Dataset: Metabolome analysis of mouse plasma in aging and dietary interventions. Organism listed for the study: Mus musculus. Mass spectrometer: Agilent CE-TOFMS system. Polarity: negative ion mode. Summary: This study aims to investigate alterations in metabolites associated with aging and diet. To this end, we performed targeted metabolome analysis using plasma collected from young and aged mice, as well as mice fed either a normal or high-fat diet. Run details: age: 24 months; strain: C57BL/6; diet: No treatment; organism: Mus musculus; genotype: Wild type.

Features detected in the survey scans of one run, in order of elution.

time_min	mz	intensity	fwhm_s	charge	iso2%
0.11	60.117	8.8e3	5	-	-
0.12	92.436	2.0e3	4	-	-
0.13	59.828	9.7e3	7	-	-
0.13	58.942	4.7e3	9	-	-
0.13	77.993	3.0e3	6	-	-
0.14	58.750	4.2e3	5	-	-
0.14	118.528	2.0e3	5	-	-
0.14	144.991	1.7e3	3	-	-
0.15	118.306	2.0e3	5	-	-
0.15	118.553	2.0e3	4	-	-
0.18	119.898	7.9e3	6	-	-
0.18	91.004	7.2e3	446	-	-
0.18	120.269	6.0e3	8	-	-
0.18	58.972	4.5e3	8	-	-
0.18	120.498	4.2e3	7	-	-
0.18	118.718	1.7e3	6	-	-
0.18	118.806	1.7e3	6	-	-
0.20	119.707	1.2e4	7	-	-
0.21	59.774	1.1e4	7	-	-
0.21	92.147	8.1e3	5	-	-
0.21	118.363	2.0e3	5	-	-
0.21	682.030	1.6e3	5	-	-
0.22	120.582	3.8e3	6	-	-
0.22	118.933	1.9e3	3	-	-
0.22	118.971	1.9e3	7	-	-
0.23	59.983	1.3e4	13	-	-
0.23	60.093	1.0e4	11	-	-
0.23	119.771	9.9e3	5	-	-
0.23	60.121	8.9e3	7	-	-
0.23	60.166	6.9e3	12	-	-
0.23	120.390	5.0e3	5	-	-
0.23	77.997	3.8e3	5	-	-
0.23	92.425	2.0e3	7	-	-
0.24	58.968	4.5e3	5	-	-
0.24	62.027	2.9e3	6	-	-
0.27	60.559	3.8e3	4	-	-
0.28	61.605	1.8e3	5	-	-
0.28	194.989	1.7e3	5	-	-
0.28	62.067	1.5e3	8	-	-
0.29	118.654	1.7e3	7	-	-
